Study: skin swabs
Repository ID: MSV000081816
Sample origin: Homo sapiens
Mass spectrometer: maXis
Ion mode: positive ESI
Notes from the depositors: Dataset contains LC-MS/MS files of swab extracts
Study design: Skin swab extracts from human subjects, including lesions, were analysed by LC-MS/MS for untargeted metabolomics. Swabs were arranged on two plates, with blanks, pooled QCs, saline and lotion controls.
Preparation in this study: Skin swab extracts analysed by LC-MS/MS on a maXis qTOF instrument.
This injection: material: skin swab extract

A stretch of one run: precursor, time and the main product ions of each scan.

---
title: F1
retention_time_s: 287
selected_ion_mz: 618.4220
mz: [89.061, 103.068, 131.068, 133.084, 134.088, 208.967, 212.233, 241.191, 261.130, 315.152, 357.203, 395.212, 477.989, 530.407, 540.002, 560.405, 603.346, 616.429]
int: [36, 27, 36, 100, 56, 28, 27, 29, 57, 31, 29, 32, 26, 42, 47, 78, 32, 45]

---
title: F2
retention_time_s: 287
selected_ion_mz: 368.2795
mz: [93.072, 107.088, 147.100, 164.085, 167.105, 193.125, 196.119, 213.130, 228.140, 243.212, 259.208, 287.201, 289.216, 303.189, 321.207, 323.179, 323.227, 351.215]
int: [22, 20, 19, 24, 100, 25, 22, 22, 21, 24, 45, 28, 27, 39, 36, 23, 54, 52]

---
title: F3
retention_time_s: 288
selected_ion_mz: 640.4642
mz: [101.064, 193.049, 199.148, 206.138, 221.135, 255.205, 273.219, 274.227, 301.216, 317.211, 319.225, 320.232, 325.125, 385.093, 471.285, 539.931, 624.443, 640.463]
int: [5, 5, 5, 6, 5, 9, 9, 4, 9, 9, 49, 15, 7, 6, 5, 5, 6, 100]

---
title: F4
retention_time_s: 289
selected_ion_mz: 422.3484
mz: [101.067, 133.087, 181.124, 217.172, 286.281, 298.272, 302.219, 330.293, 336.216, 351.234, 355.225, 358.307, 360.314, 368.206, 387.140, 420.282, 420.376, 422.343]
int: [9, 7, 7, 6, 8, 8, 6, 26, 8, 7, 7, 6, 7, 9, 8, 11, 9, 100]

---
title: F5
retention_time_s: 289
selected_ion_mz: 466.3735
mz: [101.058, 115.076, 129.047, 145.079, 176.130, 192.125, 245.152, 254.254, 286.284, 307.207, 328.165, 330.300, 331.303, 409.118, 446.297, 448.319, 448.352, 466.372]
int: [2, 2, 2, 2, 3, 3, 2, 2, 2, 2, 2, 20, 2, 2, 2, 2, 2, 100]

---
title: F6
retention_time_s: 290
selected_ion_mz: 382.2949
mz: [177.105, 215.144, 271.204, 272.205, 299.196, 301.176, 301.216, 317.210, 318.214, 335.219, 340.960, 341.660, 342.264, 347.186, 354.180, 356.218, 362.682, 364.292]
int: [9, 9, 20, 19, 14, 16, 12, 100, 29, 10, 8, 12, 9, 9, 10, 8, 10, 8]

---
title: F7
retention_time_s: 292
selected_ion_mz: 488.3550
mz: [145.101, 159.109, 172.067, 195.114, 195.130, 217.139, 237.076, 243.170, 292.217, 313.235, 315.117, 320.165, 335.222, 437.264, 441.481, 467.356, 486.332, 486.823]
int: [76, 72, 55, 70, 66, 65, 70, 66, 61, 67, 54, 100, 91, 54, 63, 57, 62, 66]

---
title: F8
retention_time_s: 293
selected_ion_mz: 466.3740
mz: [87.062, 101.057, 104.069, 107.084, 133.082, 242.246, 243.254, 254.251, 256.258, 286.271, 290.139, 314.262, 374.323, 405.345, 418.350, 422.338, 464.361, 466.372]
int: [4, 5, 3, 3, 3, 5, 5, 3, 5, 5, 3, 4, 2, 5, 10, 4, 9, 100]

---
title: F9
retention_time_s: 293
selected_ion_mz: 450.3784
mz: [91.092, 156.134, 256.262, 261.183, 288.059, 300.286, 310.242, 372.287, 388.350, 389.355, 391.238, 406.167, 406.885, 417.127, 439.299, 444.136, 448.323, 450.379]
int: [9, 8, 19, 8, 7, 32, 12, 9, 11, 13, 8, 8, 9, 9, 9, 11, 11, 100]

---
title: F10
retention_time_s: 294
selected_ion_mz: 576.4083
mz: [119.083, 165.103, 237.075, 272.156, 287.145, 332.163, 356.276, 373.196, 375.214, 399.298, 400.301, 407.216, 408.219, 409.227, 444.332, 488.350, 537.166, 576.409]
int: [4, 5, 5, 4, 13, 5, 5, 8, 6, 5, 18, 11, 73, 15, 6, 17, 4, 100]

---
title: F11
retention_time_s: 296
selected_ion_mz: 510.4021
mz: [144.088, 177.111, 210.131, 242.242, 243.246, 308.211, 314.276, 334.011, 357.223, 413.234, 462.383, 475.273, 492.388, 494.304, 495.295, 508.299, 508.377, 510.400]
int: [3, 3, 2, 14, 5, 3, 2, 2, 3, 2, 2, 3, 2, 3, 3, 4, 6, 100]

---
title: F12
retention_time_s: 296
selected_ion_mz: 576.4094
mz: [89.060, 90.063, 110.037, 177.114, 190.129, 193.049, 194.061, 205.148, 241.173, 308.236, 331.172, 407.226, 408.232, 427.715, 532.374, 557.380, 558.415, 576.408]
int: [46, 15, 19, 18, 16, 19, 16, 18, 21, 15, 52, 18, 57, 17, 22, 43, 17, 100]

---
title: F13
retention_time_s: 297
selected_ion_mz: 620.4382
mz: [133.087, 177.113, 206.059, 243.120, 272.149, 287.942, 317.205, 331.953, 375.194, 400.298, 444.330, 452.246, 455.987, 538.430, 576.613, 601.418, 618.439, 620.433]
int: [14, 17, 12, 39, 20, 14, 15, 21, 14, 35, 14, 97, 12, 12, 13, 18, 23, 100]

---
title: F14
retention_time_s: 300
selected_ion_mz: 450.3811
mz: [121.100, 163.152, 173.131, 187.148, 189.163, 201.161, 205.162, 212.236, 213.160, 213.236, 215.176, 219.174, 235.166, 243.211, 247.169, 407.330, 409.339, 450.378]
int: [3, 4, 4, 9, 3, 9, 3, 40, 3, 4, 4, 8, 6, 3, 3, 11, 3, 100]

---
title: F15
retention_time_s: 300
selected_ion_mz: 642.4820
mz: [103.036, 155.096, 161.116, 163.091, 177.108, 226.253, 264.185, 327.158, 373.194, 374.325, 385.093, 418.342, 462.382, 545.813, 624.467, 639.367, 640.463, 642.477]
int: [6, 6, 7, 8, 13, 10, 7, 6, 8, 6, 9, 6, 13, 6, 10, 8, 7, 100]

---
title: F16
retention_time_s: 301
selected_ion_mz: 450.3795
mz: [83.047, 93.070, 101.060, 119.082, 133.086, 133.104, 159.121, 173.130, 175.150, 181.084, 191.178, 205.146, 212.237, 215.182, 299.200, 389.328, 407.327, 450.378]
int: [14, 13, 13, 14, 23, 13, 13, 13, 15, 13, 12, 17, 77, 27, 13, 13, 47, 100]

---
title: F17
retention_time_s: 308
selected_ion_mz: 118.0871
mz: [116.973, 118.086, 118.123, 118.206]
int: [13, 100, 10, 6]

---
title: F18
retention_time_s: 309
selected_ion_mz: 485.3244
mz: [89.062, 97.098, 143.083, 185.129, 189.163, 215.116, 219.139, 223.140, 235.166, 249.152, 255.174, 261.835, 267.013, 277.175, 283.083, 335.189, 454.764, 485.326]
int: [7, 5, 7, 5, 10, 7, 5, 5, 4, 7, 6, 6, 5, 4, 6, 6, 5, 100]

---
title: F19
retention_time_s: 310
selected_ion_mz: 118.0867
mz: [118.087]
int: [100]

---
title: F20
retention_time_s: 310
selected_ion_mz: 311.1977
mz: [98.985, 101.058, 143.010, 171.119, 175.100, 189.123, 207.033, 221.118, 225.124, 250.064, 252.271, 263.196, 265.196, 275.192, 291.186, 294.212, 309.176, 311.197]
int: [18, 14, 100, 24, 14, 22, 15, 20, 28, 18, 23, 17, 18, 20, 21, 16, 14, 37]

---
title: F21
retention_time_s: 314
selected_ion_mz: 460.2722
mz: [111.044, 119.086, 120.089, 133.065, 135.082, 136.080, 147.065, 189.136, 281.141, 282.144, 295.119, 362.319, 363.335, 415.209, 415.306, 416.216, 458.329, 460.269]
int: [5, 100, 9, 3, 12, 7, 10, 4, 15, 9, 6, 4, 4, 69, 3, 31, 3, 50]

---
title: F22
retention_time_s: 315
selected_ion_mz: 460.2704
mz: [91.051, 97.031, 103.071, 111.045, 119.085, 120.091, 127.037, 135.080, 136.083, 177.131, 221.142, 268.239, 281.137, 311.220, 362.324, 415.212, 416.212, 460.269]
int: [6, 5, 6, 11, 100, 7, 5, 29, 12, 5, 7, 9, 23, 5, 27, 79, 17, 51]

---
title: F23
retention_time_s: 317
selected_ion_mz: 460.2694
mz: [119.085, 120.087, 135.078, 150.138, 192.182, 193.100, 212.230, 229.157, 259.166, 413.354, 414.341, 415.215, 441.339, 442.282, 445.253, 457.125, 458.272, 460.273]
int: [99, 23, 22, 26, 23, 24, 25, 34, 29, 25, 29, 100, 24, 24, 31, 22, 24, 47]

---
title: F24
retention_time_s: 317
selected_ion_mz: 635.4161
mz: [89.058, 133.082, 212.236, 213.238, 239.134, 284.113, 285.182, 301.154, 309.193, 326.193, 331.150, 372.163, 401.272, 538.428, 539.432, 540.433, 632.452, 633.436]
int: [3, 4, 12, 4, 5, 4, 3, 4, 4, 6, 25, 4, 4, 100, 26, 6, 4, 6]

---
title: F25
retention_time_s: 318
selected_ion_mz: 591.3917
mz: [113.058, 133.085, 178.122, 212.239, 262.222, 264.143, 280.188, 281.107, 287.189, 390.230, 492.399, 494.404, 495.406, 496.401, 516.385, 575.352, 588.411, 589.376]
int: [8, 13, 7, 16, 7, 7, 8, 7, 9, 6, 6, 100, 43, 7, 10, 9, 13, 9]

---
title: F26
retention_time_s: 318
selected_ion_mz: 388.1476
mz: [109.099, 177.106, 187.111, 239.129, 257.145, 274.124, 275.147, 298.170, 303.198, 306.201, 317.193, 328.253, 329.108, 347.120, 365.130, 366.137, 371.317, 388.148]
int: [11, 10, 12, 64, 24, 10, 41, 12, 12, 11, 15, 11, 14, 68, 100, 21, 11, 36]

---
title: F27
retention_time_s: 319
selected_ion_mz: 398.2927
mz: [89.059, 129.043, 130.082, 135.116, 161.132, 167.099, 200.146, 205.156, 229.005, 229.199, 271.202, 302.209, 319.217, 359.217, 359.271, 379.311, 380.312, 396.272]
int: [24, 16, 26, 22, 38, 17, 18, 22, 15, 22, 23, 23, 19, 100, 18, 27, 33, 26]

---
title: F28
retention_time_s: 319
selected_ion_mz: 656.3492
mz: [133.087, 148.988, 150.985, 183.174, 191.120, 193.051, 287.201, 323.182, 331.154, 332.158, 334.171, 335.214, 340.206, 342.254, 345.192, 375.204, 653.365, 654.793]
int: [13, 20, 12, 12, 12, 13, 10, 15, 100, 29, 11, 12, 10, 13, 11, 12, 13, 11]

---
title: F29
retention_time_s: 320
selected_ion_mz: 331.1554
mz: [148.967, 148.989, 189.129, 207.150, 213.120, 226.213, 243.178, 246.141, 251.271, 268.258, 269.188, 269.270, 271.135, 287.197, 315.192, 329.189, 329.316, 331.152]
int: [12, 45, 18, 13, 12, 14, 19, 12, 13, 100, 18, 16, 14, 78, 18, 15, 73, 32]

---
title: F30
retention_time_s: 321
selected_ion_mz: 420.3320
mz: [101.057, 142.129, 159.138, 189.052, 221.070, 227.173, 238.167, 258.813, 260.175, 270.242, 271.243, 314.270, 341.208, 360.220, 400.229, 401.791, 402.328, 409.272]
int: [14, 21, 24, 15, 16, 17, 28, 19, 21, 100, 20, 31, 14, 16, 19, 21, 44, 17]

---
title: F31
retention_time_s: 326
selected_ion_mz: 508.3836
mz: [129.097, 135.077, 175.145, 201.165, 221.137, 221.186, 226.214, 227.215, 230.127, 239.143, 241.160, 241.182, 268.240, 289.222, 453.298, 464.353, 470.296, 508.385]
int: [7, 5, 5, 5, 5, 6, 100, 7, 5, 6, 5, 6, 5, 6, 5, 8, 6, 49]

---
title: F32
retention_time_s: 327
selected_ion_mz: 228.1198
mz: [95.084, 151.035, 157.054, 200.108, 228.119]
int: [15, 23, 19, 15, 100]

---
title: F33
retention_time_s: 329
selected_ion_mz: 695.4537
mz: [133.083, 146.096, 193.044, 297.228, 339.205, 341.214, 342.207, 345.202, 357.204, 358.205, 359.218, 360.221, 361.226, 382.131, 429.111, 527.356, 539.178, 693.439]
int: [8, 9, 8, 7, 7, 40, 8, 8, 30, 14, 100, 49, 12, 8, 8, 7, 7, 14]

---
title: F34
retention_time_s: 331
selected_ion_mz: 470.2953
mz: [107.089, 123.120, 145.126, 161.128, 163.113, 201.166, 229.123, 240.178, 265.149, 269.171, 341.248, 370.260, 404.290, 423.194, 428.171, 451.275, 454.343, 470.295]
int: [82, 45, 44, 43, 55, 78, 42, 73, 44, 43, 100, 39, 45, 46, 48, 44, 54, 64]

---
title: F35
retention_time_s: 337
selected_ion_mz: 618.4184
mz: [148.105, 177.117, 191.110, 201.126, 218.092, 225.929, 227.926, 232.926, 233.184, 241.940, 249.165, 281.168, 303.228, 398.250, 478.035, 558.338, 616.448, 618.417]
int: [1, 1, 1, 1, 1, 1, 1, 1, 1, 1, 1, 1, 1, 1, 1, 1, 2, 100]

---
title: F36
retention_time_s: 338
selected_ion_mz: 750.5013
mz: [133.083, 160.108, 197.079, 246.165, 251.082, 275.122, 279.192, 321.228, 375.140, 375.984, 474.160, 541.079, 542.291, 558.320, 729.519, 743.892, 748.544, 750.494]
int: [2, 3, 3, 3, 2, 2, 2, 2, 2, 2, 2, 2, 2, 3, 2, 3, 5, 100]

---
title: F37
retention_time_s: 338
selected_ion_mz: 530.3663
mz: [133.085, 191.130, 196.138, 228.119, 283.178, 303.232, 319.220, 349.225, 406.146, 424.293, 436.126, 496.315, 501.326, 522.250, 527.782, 528.297, 528.416, 530.363]
int: [4, 5, 6, 4, 4, 5, 5, 5, 6, 5, 5, 13, 5, 5, 5, 7, 8, 100]

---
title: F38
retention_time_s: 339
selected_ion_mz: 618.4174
mz: [147.102, 166.086, 210.911, 229.922, 233.164, 235.156, 244.931, 270.000, 301.209, 311.183, 327.181, 328.156, 536.359, 539.986, 576.074, 615.876, 616.389, 618.415]
int: [4, 4, 5, 6, 4, 5, 4, 5, 5, 5, 5, 5, 4, 7, 4, 4, 6, 100]

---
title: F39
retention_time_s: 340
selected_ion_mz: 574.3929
mz: [103.075, 173.131, 177.111, 183.074, 198.122, 208.132, 229.053, 261.130, 312.159, 348.254, 462.136, 510.110, 540.035, 571.300, 572.419, 572.453, 572.757, 574.392]
int: [8, 8, 13, 7, 7, 6, 6, 9, 7, 8, 7, 7, 9, 7, 14, 9, 10, 100]

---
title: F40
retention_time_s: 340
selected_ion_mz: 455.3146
mz: [121.103, 169.103, 177.113, 185.132, 207.134, 209.037, 219.168, 228.116, 311.136, 322.264, 326.089, 389.280, 400.856, 421.314, 438.313, 439.314, 453.254, 455.310]
int: [48, 31, 27, 36, 26, 25, 29, 46, 24, 27, 34, 25, 24, 24, 24, 24, 34, 100]

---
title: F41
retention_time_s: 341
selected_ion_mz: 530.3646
mz: [101.060, 107.082, 122.104, 125.136, 173.151, 199.121, 227.196, 228.124, 230.149, 231.085, 254.252, 258.295, 279.191, 319.224, 527.349, 528.359, 528.411, 530.361]
int: [10, 10, 10, 12, 10, 11, 10, 18, 15, 10, 10, 9, 8, 12, 9, 11, 15, 100]

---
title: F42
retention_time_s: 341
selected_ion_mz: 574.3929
mz: [123.118, 133.087, 135.083, 147.097, 177.115, 187.111, 226.128, 241.271, 258.277, 259.284, 260.278, 323.204, 472.355, 502.189, 512.242, 555.403, 572.424, 574.386]
int: [4, 4, 4, 4, 4, 7, 4, 4, 100, 10, 4, 4, 4, 5, 6, 4, 20, 40]

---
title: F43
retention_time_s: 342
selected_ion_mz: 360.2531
mz: [162.989, 212.249, 219.137, 255.117, 256.225, 257.230, 272.119, 304.212, 315.202, 318.302, 319.219, 321.153, 342.151, 343.112, 343.145, 356.215, 358.204, 358.262]
int: [50, 33, 50, 34, 90, 44, 36, 50, 100, 60, 37, 35, 49, 37, 37, 26, 56, 38]

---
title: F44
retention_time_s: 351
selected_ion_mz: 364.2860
mz: [175.150, 187.145, 190.170, 191.141, 199.148, 202.169, 216.178, 263.141, 267.223, 285.178, 302.217, 303.239, 316.230, 319.227, 320.229, 327.247, 344.153, 362.263]
int: [12, 12, 10, 9, 9, 9, 7, 10, 12, 7, 9, 12, 8, 100, 10, 8, 8, 8]

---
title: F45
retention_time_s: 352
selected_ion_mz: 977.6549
mz: [89.060, 228.122, 276.254, 289.009, 323.197, 324.201, 341.205, 342.213, 343.226, 382.232, 436.196, 479.314, 516.296, 523.213, 657.432, 659.421, 660.419, 811.194]
int: [5, 5, 6, 7, 17, 7, 100, 28, 7, 6, 6, 5, 5, 7, 6, 32, 14, 7]

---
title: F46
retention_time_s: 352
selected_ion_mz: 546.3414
mz: [133.083, 226.101, 228.090, 228.121, 229.123, 229.223, 244.216, 267.213, 273.224, 305.209, 323.204, 338.233, 341.217, 345.166, 501.313, 502.314, 543.439, 543.819]
int: [3, 5, 4, 100, 21, 4, 4, 3, 5, 4, 5, 4, 5, 4, 3, 12, 5, 4]

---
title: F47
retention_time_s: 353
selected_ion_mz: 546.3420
mz: [177.112, 180.969, 206.134, 213.129, 228.121, 229.122, 233.116, 245.150, 341.210, 393.212, 469.296, 472.363, 477.286, 487.266, 503.318, 529.323, 531.311, 546.350]
int: [5, 5, 5, 4, 100, 5, 6, 5, 16, 4, 5, 6, 5, 4, 6, 8, 4, 7]

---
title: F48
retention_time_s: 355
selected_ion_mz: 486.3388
mz: [89.061, 159.132, 196.131, 201.170, 205.139, 209.903, 228.118, 234.155, 263.052, 280.043, 322.229, 383.151, 393.220, 428.334, 441.347, 467.308, 469.296, 486.335]
int: [30, 10, 13, 9, 13, 12, 27, 11, 11, 10, 13, 10, 10, 11, 11, 10, 19, 100]

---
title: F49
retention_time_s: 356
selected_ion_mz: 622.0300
mz: [115.076, 234.139, 255.204, 258.244, 267.937, 307.186, 319.223, 320.233, 329.953, 413.969, 455.981, 457.982, 471.247, 477.988, 540.000, 619.303, 619.388, 622.026]
int: [3, 3, 5, 4, 7, 3, 19, 7, 5, 4, 8, 6, 3, 4, 11, 4, 3, 100]

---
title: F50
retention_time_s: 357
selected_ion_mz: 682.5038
mz: [245.226, 255.211, 273.223, 319.226, 320.227, 321.237, 341.207, 342.219, 343.216, 359.194, 360.257, 361.182, 364.207, 364.283, 365.286, 679.400, 680.402]
int: [3, 6, 5, 100, 20, 4, 9, 5, 9, 3, 3, 6, 10, 80, 18, 7, 5]

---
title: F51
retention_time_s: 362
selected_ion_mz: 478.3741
mz: [240.231, 241.233, 434.344, 478.371]
int: [100, 19, 11, 50]

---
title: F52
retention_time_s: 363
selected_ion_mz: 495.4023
mz: [133.084, 240.231, 241.237, 254.247, 255.248, 256.254, 259.218, 267.161, 375.145, 448.370, 450.380, 478.374, 478.448, 479.384, 480.377, 492.391, 493.286, 493.390]
int: [5, 81, 12, 100, 37, 6, 4, 4, 4, 7, 4, 78, 3, 18, 5, 6, 8, 12]

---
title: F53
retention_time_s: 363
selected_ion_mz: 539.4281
mz: [240.231, 254.247, 255.250, 256.253, 492.388, 494.398, 522.399, 523.403, 536.412, 537.299, 537.411]
int: [19, 100, 26, 9, 5, 4, 12, 6, 11, 3, 11]

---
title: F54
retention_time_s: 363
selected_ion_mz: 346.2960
mz: [135.114, 185.980, 211.167, 212.239, 239.730, 240.232, 241.228, 254.244, 287.239, 303.231, 313.270, 318.314, 327.268, 344.234]
int: [21, 6, 25, 51, 9, 100, 18, 31, 10, 32, 27, 31, 17, 17]

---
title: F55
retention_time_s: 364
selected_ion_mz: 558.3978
mz: [89.057, 129.105, 133.088, 139.078, 177.121, 182.054, 235.151, 237.131, 240.225, 255.250, 289.171, 305.156, 306.163, 360.196, 472.369, 538.415, 556.436, 558.398]
int: [1, 1, 1, 1, 1, 1, 1, 1, 1, 1, 1, 10, 1, 1, 1, 1, 1, 100]

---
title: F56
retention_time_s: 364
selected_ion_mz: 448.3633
mz: [254.247, 255.250, 448.361]
int: [100, 20, 17]

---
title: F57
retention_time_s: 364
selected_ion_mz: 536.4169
mz: [133.086, 254.247, 255.254, 492.388, 493.343, 493.388, 494.338, 536.417]
int: [4, 100, 17, 9, 3, 4, 3, 28]

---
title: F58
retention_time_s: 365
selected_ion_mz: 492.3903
mz: [81.095, 89.063, 161.133, 240.233, 254.247, 255.221, 255.250, 272.151, 381.189, 448.352, 471.342, 472.338, 473.353, 474.334, 489.786, 492.389]
int: [3, 4, 3, 6, 100, 3, 17, 3, 6, 5, 5, 4, 4, 3, 4, 15]

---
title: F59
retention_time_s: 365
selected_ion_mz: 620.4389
mz: [133.087, 177.109, 233.187, 248.918, 277.222, 292.163, 305.162, 317.198, 318.205, 319.219, 324.255, 373.962, 491.277, 577.136, 578.140, 603.404, 604.408, 620.430]
int: [10, 12, 9, 5, 8, 4, 4, 6, 5, 4, 6, 4, 5, 14, 4, 21, 5, 100]

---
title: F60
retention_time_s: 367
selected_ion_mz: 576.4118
mz: [99.044, 103.039, 103.071, 125.093, 133.086, 147.081, 223.171, 233.189, 298.822, 447.256, 473.298, 527.320, 559.274, 559.333, 559.389, 573.697, 574.383, 576.410]
int: [11, 12, 12, 14, 24, 11, 13, 19, 12, 20, 15, 11, 13, 15, 26, 11, 12, 100]

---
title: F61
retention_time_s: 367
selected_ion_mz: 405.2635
mz: [130.008, 176.003, 176.899, 223.200, 240.230, 254.247, 255.246, 292.152, 308.263, 321.220, 333.830, 343.231, 344.220, 365.196, 371.246, 372.260, 385.010, 405.260]
int: [3, 4, 1, 2, 3, 15, 4, 3, 3, 3, 2, 2, 2, 3, 2, 2, 3, 100]

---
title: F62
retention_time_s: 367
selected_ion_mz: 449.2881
mz: [133.072, 147.087, 160.096, 172.002, 186.090, 201.152, 234.956, 240.224, 254.245, 266.160, 273.217, 395.347, 407.157, 408.267, 415.252, 431.178, 434.292, 449.285]
int: [3, 3, 3, 7, 5, 3, 3, 4, 12, 3, 3, 3, 3, 4, 2, 4, 2, 100]

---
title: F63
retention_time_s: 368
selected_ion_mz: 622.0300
mz: [133.085, 138.097, 228.911, 241.937, 277.216, 291.938, 303.231, 309.238, 311.955, 331.958, 343.231, 400.960, 413.967, 477.979, 499.811, 619.405, 620.441, 622.030]
int: [6, 3, 3, 3, 4, 5, 4, 3, 3, 4, 4, 3, 4, 5, 3, 11, 10, 100]

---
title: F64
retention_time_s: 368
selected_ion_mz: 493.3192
mz: [103.070, 145.084, 147.101, 161.114, 175.096, 176.971, 186.086, 196.067, 201.828, 219.126, 229.223, 231.132, 256.256, 258.246, 312.214, 442.209, 491.288, 493.324]
int: [13, 14, 13, 15, 21, 12, 15, 16, 15, 12, 12, 12, 11, 11, 12, 16, 31, 100]

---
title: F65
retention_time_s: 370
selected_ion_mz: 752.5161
mz: [87.047, 89.065, 113.058, 125.098, 133.087, 226.111, 233.185, 255.170, 331.176, 365.278, 439.227, 440.375, 445.229, 472.097, 711.950, 749.476, 750.472, 752.516]
int: [10, 12, 19, 12, 27, 12, 21, 11, 11, 12, 15, 12, 11, 14, 11, 12, 25, 100]

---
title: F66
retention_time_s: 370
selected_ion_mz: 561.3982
mz: [133.088, 145.123, 177.116, 183.196, 201.162, 221.140, 233.190, 270.126, 277.224, 304.264, 311.197, 326.707, 354.209, 434.207, 448.264, 541.117, 559.378, 561.395]
int: [10, 3, 3, 3, 3, 4, 4, 4, 13, 3, 3, 3, 3, 3, 4, 3, 13, 100]

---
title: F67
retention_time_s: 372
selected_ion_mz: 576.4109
mz: [118.084, 119.046, 133.086, 134.091, 157.091, 165.089, 213.182, 235.151, 241.186, 309.183, 361.199, 375.212, 399.251, 428.330, 496.228, 517.361, 559.383, 576.412]
int: [30, 29, 77, 32, 34, 34, 30, 29, 36, 31, 28, 32, 28, 58, 28, 68, 51, 100]

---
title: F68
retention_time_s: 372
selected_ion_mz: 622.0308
mz: [147.098, 164.114, 176.091, 241.939, 312.926, 325.210, 331.958, 343.238, 393.967, 418.012, 472.347, 520.299, 557.394, 558.026, 603.412, 619.411, 620.433, 622.030]
int: [8, 6, 6, 7, 6, 9, 6, 6, 10, 6, 8, 6, 6, 6, 5, 18, 26, 100]

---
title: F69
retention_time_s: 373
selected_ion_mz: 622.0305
mz: [177.110, 186.966, 228.909, 235.133, 245.932, 325.208, 331.188, 343.225, 413.978, 466.219, 472.364, 476.000, 540.005, 558.009, 561.394, 619.392, 620.427, 622.027]
int: [14, 6, 7, 5, 6, 7, 7, 12, 5, 5, 9, 6, 7, 6, 8, 8, 16, 100]

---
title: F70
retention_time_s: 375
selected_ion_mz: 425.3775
mz: [109.101, 137.106, 147.099, 187.147, 189.167, 205.155, 207.178, 217.193, 218.191, 221.183, 234.135, 243.231, 271.238, 311.254, 407.333, 409.388, 423.326, 425.372]
int: [37, 18, 13, 19, 39, 21, 15, 47, 17, 14, 13, 13, 21, 13, 100, 13, 19, 54]

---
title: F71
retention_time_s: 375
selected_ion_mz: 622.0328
mz: [83.086, 129.095, 227.210, 274.927, 287.947, 290.922, 351.957, 371.963, 461.744, 478.316, 538.834, 540.002, 544.394, 547.782, 603.412, 619.393, 620.447, 622.028]
int: [3, 4, 3, 4, 3, 3, 4, 6, 4, 4, 4, 12, 4, 4, 6, 5, 11, 100]

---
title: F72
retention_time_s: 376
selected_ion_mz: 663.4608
mz: [325.212, 326.215, 343.223, 344.224, 366.243, 384.251, 385.254, 661.392, 663.456]
int: [48, 12, 100, 20, 7, 11, 3, 4, 9]

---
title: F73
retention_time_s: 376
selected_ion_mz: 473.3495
mz: [103.074, 117.091, 133.098, 159.121, 163.108, 177.115, 227.203, 233.153, 241.192, 264.180, 295.243, 304.072, 407.332, 438.342, 439.363, 453.337, 455.352, 457.354]
int: [34, 32, 56, 100, 31, 30, 61, 51, 47, 33, 32, 33, 38, 38, 43, 51, 36, 42]

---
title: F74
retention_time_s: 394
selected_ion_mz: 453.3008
mz: [151.075, 152.080, 173.094, 175.109, 177.113, 191.145, 192.113, 193.126, 199.148, 201.123, 215.176, 261.182, 283.171, 315.232, 407.291, 430.137, 451.272, 453.298]
int: [100, 16, 10, 13, 22, 12, 11, 18, 14, 12, 50, 34, 47, 13, 29, 11, 12, 24]
